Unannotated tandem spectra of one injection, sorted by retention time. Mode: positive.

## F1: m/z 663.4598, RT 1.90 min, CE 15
96.0969 = 18, 111.9748 = 71, 354.2082 = 19, 368.9173 = 40, 490.7577 = 21, 522.4543 = 20, 558.5659 = 43, 566.6588 = 45, 569.6884 = 41, 573.4829 = 30, 577.8943 = 23, 580.6994 = 28, 583.8573 = 23, 585.2345 = 51, 589.3924 = 25, 597.7158 = 23, 598.1266 = 27, 599.1104 = 100, 599.3856 = 59, 610.3732 = 25, 617.9908 = 35, 641.0056 = 45

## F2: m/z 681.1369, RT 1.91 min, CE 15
430.0662 = 23, 496.4555 = 28, 522.8087 = 17, 526.4856 = 16, 534.3480 = 18, 536.0707 = 25, 551.2771 = 19, 556.4051 = 16, 556.4875 = 40, 566.5781 = 65, 568.2493 = 32, 576.6262 = 19, 590.1470 = 33, 605.2697 = 24, 608.5503 = 18, 619.3396 = 100, 619.8058 = 22, 625.4849 = 27, 627.5748 = 17, 646.7233 = 27, 653.2875 = 78, 654.2966 = 29

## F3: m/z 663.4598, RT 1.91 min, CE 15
143.0661 = 27, 471.4079 = 24, 503.9770 = 27, 504.3310 = 30, 508.5755 = 22, 511.8875 = 30, 511.9796 = 81, 536.5076 = 36, 576.0348 = 27, 587.3129 = 25, 587.8047 = 25, 591.9554 = 100, 594.1487 = 29, 595.2950 = 28, 608.3615 = 47, 609.1094 = 35, 616.3073 = 61, 622.3185 = 29, 652.0412 = 39, 653.2429 = 23, 654.9418 = 25, 657.6301 = 32

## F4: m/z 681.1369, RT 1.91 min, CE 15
386.3689 = 22, 486.5709 = 23, 518.3378 = 25, 531.6140 = 22, 540.5505 = 20, 546.8590 = 28, 558.2180 = 18, 571.4753 = 100, 572.2785 = 59, 580.2118 = 60, 581.2238 = 37, 581.4119 = 27, 583.0367 = 66, 588.6719 = 24, 588.7804 = 18, 602.3728 = 23, 608.7884 = 25, 621.9016 = 20, 628.8865 = 19, 636.3798 = 25, 675.0059 = 20, 677.8372 = 47

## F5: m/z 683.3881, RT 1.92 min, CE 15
55.0266 = 84, 71.0529 = 53, 549.7140 = 67, 569.7566 = 41, 570.2311 = 56, 576.0793 = 97, 578.6121 = 63, 593.3608 = 63, 596.1887 = 42, 596.9172 = 38, 598.0116 = 43, 609.5785 = 100, 610.0577 = 51, 611.2236 = 96, 613.7034 = 54, 618.5040 = 36, 619.0981 = 39, 622.5985 = 35, 646.2729 = 95, 649.2224 = 83, 662.9799 = 75, 663.9503 = 65

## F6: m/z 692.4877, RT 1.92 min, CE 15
479.3394 = 34, 492.3926 = 30, 500.0244 = 31, 510.1205 = 39, 552.3439 = 84, 557.6960 = 52, 568.2037 = 41, 574.4874 = 32, 588.0567 = 67, 588.9149 = 100, 603.2488 = 95, 604.2463 = 52, 610.5746 = 59, 614.8116 = 83, 617.6228 = 60, 621.9790 = 37, 623.9455 = 87, 632.9476 = 54, 652.2543 = 31, 656.3116 = 31, 660.6541 = 49, 685.6919 = 31

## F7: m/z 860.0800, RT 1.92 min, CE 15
178.1573 = 42, 538.9285 = 26, 540.2207 = 30, 624.9001 = 36, 682.1853 = 22, 684.6464 = 55, 684.7281 = 45, 726.4944 = 22, 739.1393 = 45, 749.0930 = 51, 751.9581 = 45, 754.1609 = 30, 757.1332 = 100, 769.8079 = 30, 769.9751 = 72, 796.1870 = 42, 804.0786 = 29, 813.0186 = 23, 825.5164 = 22, 843.4459 = 44, 851.1648 = 67, 860.0740 = 72

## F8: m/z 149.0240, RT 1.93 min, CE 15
123.7499 = 100

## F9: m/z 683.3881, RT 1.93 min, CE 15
461.4821 = 25, 502.3410 = 29, 521.7000 = 23, 537.7137 = 26, 554.7911 = 24, 560.7201 = 22, 563.9105 = 41, 564.5824 = 21, 565.6345 = 29, 565.8970 = 43, 600.2213 = 30, 610.8987 = 21, 612.0871 = 70, 612.7739 = 100, 616.9535 = 24, 622.2040 = 38, 645.4418 = 32, 653.4829 = 21, 659.9474 = 41, 667.9152 = 38, 669.1756 = 41, 673.5425 = 34

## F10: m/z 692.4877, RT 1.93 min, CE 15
440.4169 = 25, 442.9176 = 17, 500.1939 = 20, 534.1482 = 21, 552.2166 = 18, 575.8921 = 21, 577.5584 = 24, 584.7358 = 41, 585.6182 = 65, 597.8241 = 22, 600.9734 = 24, 601.6202 = 25, 602.4531 = 30, 604.9772 = 100, 610.9428 = 33, 630.9101 = 30, 640.6937 = 27, 644.8636 = 27, 645.2776 = 31, 658.7856 = 20, 664.8051 = 39, 681.6659 = 51

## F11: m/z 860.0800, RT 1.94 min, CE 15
285.3548 = 20, 323.1227 = 31, 573.4512 = 59, 592.3344 = 29, 630.5062 = 20, 656.0513 = 21, 710.5369 = 45, 711.4575 = 98, 724.8177 = 38, 761.8232 = 57, 763.8959 = 43, 765.2883 = 20, 768.0703 = 34, 768.9727 = 94, 786.3340 = 28, 790.3871 = 47, 807.0774 = 73, 821.8662 = 100, 824.6566 = 20, 828.3140 = 22, 844.2568 = 81, 849.6080 = 88

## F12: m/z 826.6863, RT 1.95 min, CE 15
678.4400 = 63, 723.7646 = 79, 724.8883 = 84, 725.2476 = 59, 731.2326 = 72, 734.3994 = 92, 737.2408 = 54, 753.7273 = 62, 754.5521 = 70, 762.5436 = 100, 763.6564 = 52, 769.5139 = 87, 775.8427 = 62, 780.2420 = 63, 780.9894 = 56, 782.0598 = 68, 794.3436 = 77, 796.5204 = 64, 804.9782 = 57, 815.1692 = 67, 819.8520 = 57, 822.6747 = 72

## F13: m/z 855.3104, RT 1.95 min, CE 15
183.8294 = 40, 556.9916 = 37, 692.0323 = 37, 694.3757 = 34, 709.3640 = 25, 711.8081 = 33, 715.9367 = 48, 718.1382 = 29, 726.1600 = 63, 728.3234 = 94, 733.1414 = 34, 735.7576 = 56, 744.9821 = 64, 749.6620 = 84, 750.0001 = 37, 764.2826 = 28, 769.3030 = 36, 772.6985 = 100, 797.8478 = 83, 811.3824 = 23, 838.5228 = 89, 842.9608 = 59

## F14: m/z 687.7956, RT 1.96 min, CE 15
447.1653 = 38, 482.0470 = 40, 511.5573 = 43, 547.9417 = 67, 560.9108 = 57, 578.0818 = 45, 582.3471 = 71, 582.4038 = 41, 583.3240 = 71, 583.5240 = 40, 594.1722 = 61, 602.6873 = 37, 605.0699 = 100, 608.3086 = 96, 608.9698 = 47, 618.2413 = 29, 627.6985 = 44, 634.0607 = 74, 645.1667 = 91, 661.0411 = 52, 682.9489 = 41, 685.3508 = 43

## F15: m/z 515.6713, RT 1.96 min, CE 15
81.0686 = 13, 97.0259 = 9, 113.0600 = 9, 114.0873 = 5, 132.0465 = 11, 136.0587 = 37, 147.1184 = 5, 159.0556 = 11, 192.0640 = 7, 210.1314 = 6, 243.1160 = 7, 255.0941 = 7, 261.1225 = 100, 261.1433 = 5, 262.1290 = 5, 384.7654 = 6, 399.6917 = 10, 421.2906 = 9, 428.0308 = 32, 447.7100 = 8, 451.0211 = 8, 485.5677 = 8

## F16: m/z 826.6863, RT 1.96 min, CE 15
511.1923 = 19, 582.0361 = 15, 628.2339 = 17, 630.1085 = 22, 634.3987 = 15, 639.3380 = 24, 669.2582 = 49, 672.7820 = 18, 680.3995 = 20, 685.7921 = 14, 686.2445 = 16, 695.8364 = 16, 711.2980 = 26, 716.0007 = 31, 744.8661 = 34, 745.0897 = 53, 754.8544 = 15, 762.2297 = 100, 767.5049 = 19, 795.7058 = 85, 812.2728 = 40, 821.0645 = 28

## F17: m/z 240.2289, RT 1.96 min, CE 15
67.0519 = 2, 71.0839 = 3, 79.0535 = 2, 91.0534 = 5, 92.0237 = 4, 95.0840 = 9, 109.0997 = 5, 118.0704 = 2, 119.0824 = 2, 141.0693 = 2, 141.9642 = 15, 154.1015 = 3, 158.9746 = 3, 164.9329 = 4, 165.0698 = 3, 165.1653 = 2, 196.1668 = 6, 198.0994 = 2, 204.1406 = 2, 213.1392 = 5, 227.1926 = 3, 240.2287 = 100

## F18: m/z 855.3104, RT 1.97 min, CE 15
524.5525 = 11, 534.7590 = 12, 586.9346 = 13, 618.5782 = 12, 632.6715 = 14, 642.6500 = 25, 648.4417 = 19, 703.8813 = 22, 708.5311 = 10, 715.4557 = 35, 715.5438 = 42, 721.4186 = 11, 724.9943 = 21, 736.5579 = 16, 741.6365 = 12, 745.9527 = 16, 758.9265 = 25, 766.9325 = 58, 796.2169 = 100, 821.2211 = 22, 849.7220 = 24, 850.1194 = 28

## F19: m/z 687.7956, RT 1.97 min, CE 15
252.1137 = 27, 314.1040 = 23, 431.4399 = 22, 449.3729 = 24, 456.5173 = 20, 467.1893 = 61, 482.3816 = 23, 494.5239 = 28, 517.2734 = 43, 521.6170 = 51, 544.0689 = 30, 546.7165 = 34, 557.2063 = 19, 569.3983 = 100, 570.9842 = 45, 574.1155 = 19, 589.0180 = 22, 613.6793 = 33, 618.7897 = 22, 656.5426 = 45, 661.6769 = 28, 665.1145 = 30

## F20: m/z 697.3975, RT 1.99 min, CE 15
446.9585 = 26, 454.4686 = 24, 461.8851 = 28, 470.1954 = 30, 473.9490 = 22, 515.4772 = 26, 559.8224 = 26, 587.6499 = 100, 604.6485 = 30, 606.9139 = 41, 607.4025 = 40, 607.8896 = 27, 610.5721 = 22, 615.8588 = 37, 624.7580 = 22, 625.7528 = 21, 632.0757 = 32, 648.4976 = 32, 663.5443 = 37, 682.5298 = 24, 692.3672 = 20, 697.3967 = 46

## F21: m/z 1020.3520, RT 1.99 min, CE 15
136.0605 = 9, 159.0570 = 4, 261.1243 = 3, 330.0528 = 3, 341.0910 = 2, 410.0222 = 2, 411.2961 = 8, 412.2997 = 2, 428.0294 = 25, 429.0316 = 3, 513.3637 = 100, 514.3672 = 37, 515.3519 = 3, 515.3679 = 10, 516.3633 = 3, 516.3802 = 2, 611.3365 = 2, 689.2536 = 2, 821.0176 = 2, 834.9819 = 2, 887.6865 = 4, 1020.3486 = 71

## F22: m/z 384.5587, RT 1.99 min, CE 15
67.0530 = 92, 91.0529 = 94, 95.0864 = 52, 105.0685 = 49, 107.0856 = 65, 108.1095 = 57, 111.0417 = 69, 132.0874 = 47, 135.1168 = 64, 147.1044 = 64, 169.1539 = 81, 179.1030 = 45, 182.1038 = 66, 199.1332 = 72, 230.2932 = 53, 247.2394 = 100, 273.1794 = 47, 339.2998 = 100, 341.2141 = 47, 347.2897 = 50, 369.2741 = 45, 377.3813 = 46

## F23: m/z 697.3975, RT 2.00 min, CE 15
89.0599 = 18, 133.0846 = 13, 177.0802 = 20, 229.0826 = 23, 278.3278 = 100, 333.1663 = 13, 501.8030 = 13, 506.8586 = 16, 507.8853 = 18, 538.2005 = 15, 574.4588 = 26, 587.2877 = 16, 604.4358 = 61, 605.2999 = 14, 606.9007 = 12, 611.4182 = 16, 616.8025 = 21, 662.2336 = 32, 663.4263 = 17, 679.3948 = 44, 680.4011 = 19, 681.3635 = 12

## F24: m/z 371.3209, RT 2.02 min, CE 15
51.0697 = 1, 88.9530 = 1, 95.0732 = 2, 95.0850 = 2, 95.9027 = 1, 96.0885 = 1, 115.8862 = 1, 123.1156 = 1, 143.0834 = 1, 211.2057 = 1, 254.2426 = 5, 255.2485 = 3, 258.7256 = 1, 268.2604 = 100, 269.2629 = 22, 270.2672 = 3, 277.8059 = 2

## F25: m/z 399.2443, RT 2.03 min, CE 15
81.0685 = 11, 93.0686 = 20, 95.0856 = 19, 105.0683 = 19, 119.0830 = 18, 131.0831 = 16, 133.0997 = 24, 135.1144 = 18, 137.1279 = 8, 143.0820 = 12, 145.1001 = 14, 147.1155 = 16, 157.0989 = 10, 159.1152 = 17, 173.1315 = 14, 185.1284 = 12, 187.1451 = 9, 296.2909 = 100, 297.2947 = 40, 353.3137 = 9, 383.8053 = 10, 385.3028 = 12

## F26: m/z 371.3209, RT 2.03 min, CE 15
83.0840 = 1, 254.2454 = 6, 255.2457 = 1, 268.2599 = 100, 269.2627 = 20, 270.2652 = 1

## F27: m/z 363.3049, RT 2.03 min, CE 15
89.0603 = 74, 93.0689 = 54, 95.0854 = 58, 108.0544 = 50, 118.0733 = 40, 166.0717 = 46, 171.1158 = 43, 183.1154 = 43, 187.0116 = 43, 207.0252 = 100, 233.0936 = 49, 255.2064 = 57, 279.2038 = 49, 279.9930 = 44, 281.1749 = 69, 283.1922 = 84, 284.1454 = 43, 288.2739 = 49, 295.1677 = 44, 307.1087 = 47, 339.0659 = 51, 345.2795 = 49

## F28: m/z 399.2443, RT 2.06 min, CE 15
67.0543 = 7, 81.0689 = 8, 83.0853 = 7, 93.0690 = 5, 95.0844 = 6, 119.0862 = 10, 133.0997 = 11, 135.1156 = 12, 145.1009 = 8, 147.1139 = 7, 157.0990 = 7, 159.1134 = 8, 159.1172 = 5, 173.1275 = 6, 245.2216 = 5, 247.2412 = 7, 296.2917 = 100, 297.2939 = 33, 301.2849 = 6, 353.3137 = 14, 357.3123 = 7, 381.3132 = 7

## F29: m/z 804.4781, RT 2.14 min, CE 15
89.0579 = 11, 90.0634 = 4, 105.0694 = 14, 121.0635 = 5, 133.0849 = 9, 143.8729 = 4, 147.0773 = 5, 147.0828 = 4, 220.1080 = 7, 225.1242 = 13, 251.1384 = 5, 454.0302 = 6, 509.4243 = 4, 522.6573 = 14, 540.2351 = 5, 683.3870 = 8, 769.4096 = 6, 787.4417 = 23, 787.4609 = 7, 788.4510 = 10, 792.6964 = 4, 804.4763 = 100

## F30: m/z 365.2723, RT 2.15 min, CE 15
109.1012 = 8, 115.0513 = 7, 126.0509 = 11, 137.0786 = 8, 145.1022 = 7, 160.1126 = 12, 167.0698 = 11, 167.0950 = 7, 194.0782 = 10, 227.1746 = 8, 240.2298 = 41, 241.2267 = 11, 241.2322 = 17, 262.2086 = 36, 262.2142 = 14, 279.1681 = 7, 307.2674 = 71, 308.2665 = 8, 308.2759 = 16, 327.0693 = 12, 356.9398 = 9, 365.2710 = 100

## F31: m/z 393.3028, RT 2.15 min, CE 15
77.0401 = 22, 118.9871 = 15, 149.0239 = 18, 210.2008 = 17, 258.9042 = 12, 268.2621 = 23, 269.2651 = 20, 275.1407 = 19, 290.2447 = 83, 292.1075 = 14, 304.2334 = 16, 335.2973 = 96, 336.2996 = 21, 358.2784 = 31, 360.2662 = 14, 376.2501 = 16, 376.2905 = 16, 377.2732 = 26, 377.2818 = 15, 378.3340 = 19, 393.2995 = 100, 393.3066 = 97

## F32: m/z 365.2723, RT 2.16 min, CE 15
95.0835 = 11, 115.0508 = 7, 126.0505 = 7, 145.1009 = 8, 152.1479 = 9, 153.0679 = 8, 165.0711 = 13, 167.0683 = 7, 202.1231 = 12, 215.0227 = 7, 240.2289 = 100, 241.2310 = 14, 262.2097 = 50, 263.2101 = 9, 306.2758 = 10, 307.2663 = 54, 307.2727 = 41, 308.2707 = 19, 309.1818 = 7, 327.0758 = 18, 359.4071 = 7, 365.2707 = 83

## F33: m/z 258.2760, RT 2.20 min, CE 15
107.0841 = 6, 114.0913 = 9, 124.0759 = 12, 133.0725 = 7, 137.0951 = 9, 144.0822 = 5, 156.0796 = 4, 174.9457 = 5, 192.0975 = 8, 199.8959 = 5, 203.1666 = 10, 215.0826 = 9, 216.1363 = 10, 216.1492 = 5, 217.1336 = 8, 224.1589 = 4, 240.1344 = 6, 240.1772 = 9, 243.1104 = 5, 243.1581 = 6, 244.1679 = 5, 258.2756 = 100

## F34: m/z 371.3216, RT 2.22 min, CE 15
103.0604 = 1, 254.2447 = 10, 255.2458 = 1, 268.2596 = 100, 269.2625 = 21, 270.2674 = 1

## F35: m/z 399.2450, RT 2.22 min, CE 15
83.0853 = 14, 92.0658 = 39, 101.0956 = 9, 145.0992 = 16, 152.1060 = 12, 172.0781 = 8, 177.1634 = 8, 192.0468 = 10, 195.1135 = 7, 199.0734 = 28, 207.0256 = 12, 233.1514 = 10, 269.1841 = 8, 275.2066 = 12, 283.2649 = 10, 296.2910 = 100, 297.2957 = 26, 299.1553 = 13, 308.7408 = 8, 329.2346 = 10, 373.0894 = 10, 382.7167 = 8

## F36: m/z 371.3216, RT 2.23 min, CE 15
111.1145 = 1, 254.2458 = 10, 255.2455 = 4, 255.9947 = 2, 268.2597 = 100, 269.2627 = 19, 270.2661 = 2, 356.3485 = 1

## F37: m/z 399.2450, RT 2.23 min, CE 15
77.0362 = 12, 92.0489 = 12, 98.9838 = 21, 101.0947 = 15, 107.0834 = 10, 121.0626 = 15, 133.0254 = 14, 163.1438 = 10, 165.1629 = 15, 185.0571 = 12, 185.0675 = 10, 224.2054 = 18, 225.0860 = 13, 233.2247 = 10, 279.2218 = 13, 283.2610 = 61, 284.2610 = 13, 296.2911 = 100, 297.2916 = 14, 310.3411 = 10, 359.2480 = 10, 399.2440 = 13

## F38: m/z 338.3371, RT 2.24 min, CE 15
79.0537 = 33, 81.0698 = 38, 87.0435 = 32, 91.0523 = 39, 95.0849 = 78, 118.8882 = 37, 123.0790 = 36, 150.1346 = 34, 164.1435 = 43, 170.1533 = 36, 195.1758 = 64, 199.1302 = 44, 225.1358 = 70, 240.2268 = 100, 240.2394 = 63, 243.1172 = 40, 269.2745 = 69, 275.2011 = 72, 275.2116 = 38, 278.1190 = 48, 279.1002 = 40, 282.2188 = 34

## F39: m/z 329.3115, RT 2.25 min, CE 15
91.0534 = 28, 115.0515 = 4, 119.0841 = 16, 159.0780 = 2, 199.1316 = 3, 206.0584 = 3, 207.0445 = 3, 212.2319 = 18, 213.2386 = 5, 219.8173 = 3, 227.1260 = 3, 233.0414 = 3, 240.2664 = 53, 268.2616 = 100, 269.2584 = 3, 269.2667 = 9, 270.2395 = 4, 271.0904 = 2, 285.1389 = 4, 305.2169 = 4, 316.1359 = 4, 318.1143 = 2

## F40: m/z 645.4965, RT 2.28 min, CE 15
122.0586 = 18, 133.0829 = 15, 147.1124 = 17, 171.1146 = 20, 257.1128 = 17, 277.2316 = 16, 283.2575 = 15, 321.2354 = 34, 473.2830 = 41, 481.2258 = 30, 488.6707 = 30, 495.4047 = 17, 515.2001 = 24, 524.4617 = 17, 532.5476 = 24, 548.5984 = 18, 586.1603 = 19, 589.7376 = 31, 607.4478 = 24, 613.4272 = 22, 631.4191 = 16, 645.4880 = 100

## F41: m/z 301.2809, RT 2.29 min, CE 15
53.0383 = 5, 91.0534 = 5, 95.0826 = 4, 109.0265 = 3, 141.9664 = 4, 160.1093 = 4, 172.1114 = 3, 202.9656 = 5, 212.2363 = 5, 226.2113 = 7, 238.2212 = 2, 240.2296 = 100, 241.2356 = 31, 244.8962 = 3, 259.0827 = 7, 259.1179 = 3, 265.1021 = 4, 284.2487 = 4, 286.2182 = 5, 286.2487 = 3, 286.2709 = 6, 301.2804 = 3

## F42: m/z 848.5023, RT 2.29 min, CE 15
89.0594 = 22, 121.0615 = 30, 147.0779 = 36, 249.1261 = 14, 255.7180 = 24, 265.1566 = 13, 340.6544 = 17, 367.1857 = 14, 465.2981 = 13, 547.4011 = 13, 617.9979 = 15, 623.3014 = 23, 641.1600 = 13, 715.9814 = 15, 750.5086 = 19, 781.0525 = 16, 786.1656 = 14, 787.8799 = 22, 810.7825 = 14, 830.5574 = 16, 831.4813 = 16, 848.4946 = 100

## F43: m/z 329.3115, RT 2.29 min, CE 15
91.0536 = 31, 95.0863 = 5, 102.0911 = 2, 119.0852 = 22, 122.0869 = 2, 123.0790 = 3, 163.0907 = 3, 177.0890 = 3, 184.2034 = 6, 186.0964 = 3, 196.1681 = 2, 213.1443 = 2, 214.1520 = 4, 240.2648 = 100, 241.2710 = 3, 268.2599 = 51, 269.1254 = 2, 269.2618 = 6, 312.7984 = 3, 313.1438 = 3, 317.1318 = 3, 320.0174 = 4

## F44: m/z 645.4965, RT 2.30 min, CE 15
83.0844 = 3, 103.0412 = 5, 129.0904 = 5, 149.0740 = 3, 233.1688 = 4, 269.2478 = 7, 321.2246 = 7, 321.2401 = 11, 419.3012 = 7, 473.3931 = 3, 477.1713 = 4, 499.0698 = 4, 535.3898 = 8, 548.6093 = 13, 573.3441 = 4, 576.8022 = 4, 586.6998 = 5, 592.2873 = 3, 604.9610 = 3, 614.2499 = 6, 630.6052 = 5, 645.4995 = 100

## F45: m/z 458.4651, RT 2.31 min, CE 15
58.0652 = 3, 60.9267 = 2, 92.0577 = 2, 173.0932 = 2, 181.1679 = 2, 185.1123 = 2, 190.1207 = 1, 199.1304 = 2, 212.2349 = 16, 213.1492 = 2, 213.2299 = 2, 265.3280 = 2, 318.1611 = 2, 319.3278 = 2, 341.0771 = 3, 349.2692 = 3, 366.4033 = 25, 367.4039 = 7, 368.4076 = 3, 418.1662 = 2, 435.3609 = 2, 458.4648 = 100

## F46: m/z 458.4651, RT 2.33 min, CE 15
58.0660 = 2, 91.0535 = 3, 124.1098 = 2, 159.1152 = 2, 176.1508 = 2, 198.2182 = 4, 211.1766 = 2, 212.2342 = 18, 212.2400 = 5, 213.2404 = 1, 215.0869 = 1, 263.2322 = 2, 294.1993 = 2, 306.7259 = 3, 333.7862 = 2, 356.2246 = 2, 366.4038 = 44, 367.4079 = 13, 370.0876 = 1, 373.1315 = 2, 418.3840 = 2, 458.4643 = 100

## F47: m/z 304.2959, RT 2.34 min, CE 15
91.0538 = 20, 92.0573 = 7, 106.0644 = 3, 109.0740 = 4, 135.0925 = 6, 145.0904 = 4, 165.1365 = 4, 193.1661 = 12, 207.1778 = 3, 210.1049 = 4, 212.2363 = 29, 213.2354 = 4, 214.2386 = 10, 249.1934 = 3, 263.1320 = 4, 263.2455 = 6, 278.1320 = 3, 286.2118 = 4, 291.2391 = 53, 291.9886 = 4, 297.2185 = 5, 304.2961 = 100

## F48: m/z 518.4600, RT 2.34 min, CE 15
85.0639 = 4, 161.0700 = 5, 184.1293 = 6, 198.1445 = 11, 199.1560 = 5, 211.1771 = 34, 212.1799 = 7, 264.8579 = 6, 281.0476 = 10, 282.0487 = 4, 284.0429 = 4, 304.2542 = 5, 307.3079 = 7, 308.2896 = 12, 321.3203 = 25, 321.3258 = 9, 322.3260 = 7, 382.3718 = 14, 411.0848 = 4, 412.1367 = 9, 474.3028 = 4, 518.4590 = 100

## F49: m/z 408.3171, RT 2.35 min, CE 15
148.1012 = 6, 167.1496 = 7, 170.1053 = 5, 179.1516 = 5, 198.1461 = 28, 202.1540 = 7, 204.0785 = 6, 205.7600 = 5, 211.1783 = 100, 212.1775 = 7, 215.1781 = 5, 232.1278 = 5, 284.2922 = 7, 327.2462 = 5, 334.2110 = 5, 347.2868 = 5, 355.3042 = 6, 362.2561 = 7, 368.3801 = 5, 373.3004 = 5, 394.3014 = 5, 408.3147 = 90

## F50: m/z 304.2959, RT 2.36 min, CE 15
58.0660 = 5, 91.0540 = 16, 95.0591 = 4, 96.0669 = 5, 110.0810 = 5, 119.0844 = 4, 165.1427 = 3, 175.1283 = 5, 185.1517 = 6, 193.1681 = 6, 203.1424 = 4, 212.2346 = 29, 225.1040 = 4, 236.0869 = 4, 247.0824 = 6, 249.1186 = 4, 263.2424 = 4, 263.2489 = 6, 271.0786 = 4, 279.1126 = 4, 291.2395 = 49, 304.2968 = 100

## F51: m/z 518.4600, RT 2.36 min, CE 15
136.0616 = 8, 151.0942 = 12, 198.1446 = 8, 211.1783 = 32, 212.1774 = 6, 212.1824 = 5, 222.0886 = 6, 283.2798 = 5, 300.2039 = 5, 307.2555 = 5, 308.2942 = 34, 308.3049 = 5, 321.3246 = 56, 322.3286 = 6, 323.3396 = 9, 334.0234 = 10, 351.2165 = 5, 356.2741 = 8, 389.3470 = 8, 436.3167 = 6, 483.1763 = 5, 518.4604 = 100

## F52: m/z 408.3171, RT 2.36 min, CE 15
65.0401 = 10, 107.0840 = 5, 132.0790 = 7, 133.0337 = 7, 134.0945 = 5, 147.0065 = 5, 176.1380 = 5, 178.1190 = 5, 198.1472 = 43, 211.1785 = 94, 212.1796 = 13, 221.2062 = 6, 268.2622 = 7, 277.2317 = 5, 296.1644 = 5, 311.2746 = 5, 339.1728 = 6, 357.2938 = 5, 368.3839 = 11, 372.2913 = 6, 390.3007 = 8, 408.3162 = 100

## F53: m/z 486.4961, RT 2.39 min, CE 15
91.0532 = 7, 102.0886 = 2, 165.0898 = 5, 198.2187 = 3, 207.0961 = 2, 212.2332 = 11, 213.2381 = 2, 215.1057 = 3, 226.2207 = 2, 240.2695 = 10, 241.2661 = 2, 264.1932 = 2, 277.1991 = 2, 394.4357 = 40, 395.1843 = 3, 395.4390 = 7, 396.4356 = 4, 398.1504 = 3, 432.2272 = 4, 450.1577 = 2, 459.3752 = 5, 486.4961 = 100

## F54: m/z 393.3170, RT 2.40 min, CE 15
82.0646 = 8, 108.0793 = 12, 184.1301 = 8, 194.1367 = 17, 194.1926 = 8, 197.1614 = 39, 198.1458 = 21, 211.1826 = 18, 227.9219 = 8, 238.1438 = 9, 246.1053 = 13, 249.8354 = 10, 331.2182 = 11, 331.2704 = 20, 354.3620 = 8, 358.2807 = 46, 359.2825 = 41, 369.6525 = 11, 376.2859 = 17, 376.2971 = 20, 377.2948 = 11, 393.3162 = 100

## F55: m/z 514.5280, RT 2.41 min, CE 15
91.0540 = 4, 136.0589 = 4, 227.2547 = 3, 240.2636 = 5, 241.2693 = 11, 243.1186 = 2, 261.1205 = 3, 291.1944 = 2, 316.2011 = 3, 319.3138 = 4, 324.9655 = 2, 343.1422 = 7, 422.3635 = 3, 422.4661 = 40, 423.4671 = 6, 424.4074 = 3, 424.4696 = 3, 434.3595 = 2, 437.1221 = 3, 494.9104 = 3, 506.7400 = 3, 514.5259 = 100

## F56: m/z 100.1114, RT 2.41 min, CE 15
57.9448 = 100

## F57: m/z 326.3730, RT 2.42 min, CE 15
110.1040 = 2, 128.0628 = 3, 135.0934 = 3, 135.1008 = 4, 139.0505 = 2, 162.1234 = 2, 168.0555 = 3, 186.2228 = 14, 187.2235 = 5, 196.9359 = 3, 211.1244 = 3, 226.1003 = 2, 241.1008 = 3, 247.0246 = 2, 247.1867 = 3, 248.0596 = 2, 267.8331 = 3, 268.2596 = 15, 269.2626 = 3, 269.2686 = 2, 294.1154 = 4, 326.3734 = 100

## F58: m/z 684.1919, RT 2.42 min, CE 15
147.0633 = 8, 149.0476 = 9, 207.0299 = 45, 221.0829 = 31, 266.9953 = 30, 281.0496 = 23, 324.9809 = 10, 341.0106 = 100, 342.0111 = 21, 342.0184 = 22, 343.0107 = 19, 344.0110 = 12, 355.0615 = 24, 355.0716 = 14, 356.0652 = 16, 400.9797 = 13, 429.0856 = 67, 430.0834 = 23, 431.0786 = 13, 574.4553 = 11, 649.8363 = 10, 684.1909 = 60

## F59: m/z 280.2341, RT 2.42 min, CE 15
72.9685 = 6, 94.0519 = 6, 109.0746 = 6, 122.0960 = 6, 142.0718 = 6, 146.0909 = 7, 173.0491 = 5, 201.0323 = 7, 201.0445 = 52, 212.1322 = 8, 222.2129 = 6, 224.1026 = 6, 226.0430 = 7, 231.0590 = 6, 235.2185 = 17, 249.0510 = 6, 251.1122 = 6, 252.1694 = 10, 263.2085 = 100, 264.2118 = 36, 280.2309 = 29, 280.2379 = 24

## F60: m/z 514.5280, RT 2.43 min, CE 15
55.0544 = 2, 91.0515 = 4, 105.0716 = 2, 133.0851 = 3, 184.0913 = 3, 226.2515 = 2, 240.2651 = 13, 240.2724 = 3, 241.2688 = 3, 256.1066 = 3, 263.1167 = 3, 296.1037 = 2, 319.1493 = 2, 326.8532 = 4, 396.2129 = 3, 400.0814 = 4, 422.4657 = 18, 423.4711 = 15, 424.4707 = 2, 430.3076 = 2, 450.1866 = 3, 514.5278 = 100

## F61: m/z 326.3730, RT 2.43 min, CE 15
83.0861 = 2, 107.0734 = 2, 136.1094 = 4, 175.0184 = 2, 182.1206 = 2, 186.2188 = 7, 187.2228 = 6, 189.0553 = 2, 204.1703 = 2, 206.1521 = 2, 207.2424 = 2, 208.1138 = 2, 211.1306 = 2, 249.0474 = 2, 252.9446 = 3, 254.1237 = 3, 261.1404 = 4, 268.2604 = 11, 270.1836 = 2, 284.9164 = 2, 312.0906 = 5, 326.3736 = 100

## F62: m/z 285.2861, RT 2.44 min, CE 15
64.0522 = 3, 104.0502 = 3, 109.0631 = 2, 116.9312 = 4, 127.0039 = 2, 152.1742 = 2, 155.0857 = 3, 160.0710 = 4, 163.0157 = 2, 166.0795 = 2, 171.0280 = 3, 183.0972 = 3, 186.9720 = 2, 189.0957 = 2, 226.2110 = 4, 240.2298 = 100, 241.2323 = 31, 242.2342 = 4, 251.9671 = 4, 269.7929 = 4, 276.9333 = 2, 285.2858 = 17

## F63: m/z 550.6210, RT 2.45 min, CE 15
69.9209 = 1, 81.0690 = 2, 200.1060 = 2, 221.1747 = 1, 229.0477 = 1, 274.1488 = 2, 296.3266 = 2, 297.2363 = 2, 298.3448 = 5, 299.3564 = 1, 319.7018 = 1, 335.1189 = 2, 339.9515 = 1, 406.9606 = 3, 417.3103 = 1, 456.1351 = 2, 504.3395 = 3, 507.0801 = 1, 516.3596 = 1, 541.1600 = 1, 548.3147 = 1, 550.6206 = 100

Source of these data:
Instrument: Waters SYNAPT G2-S
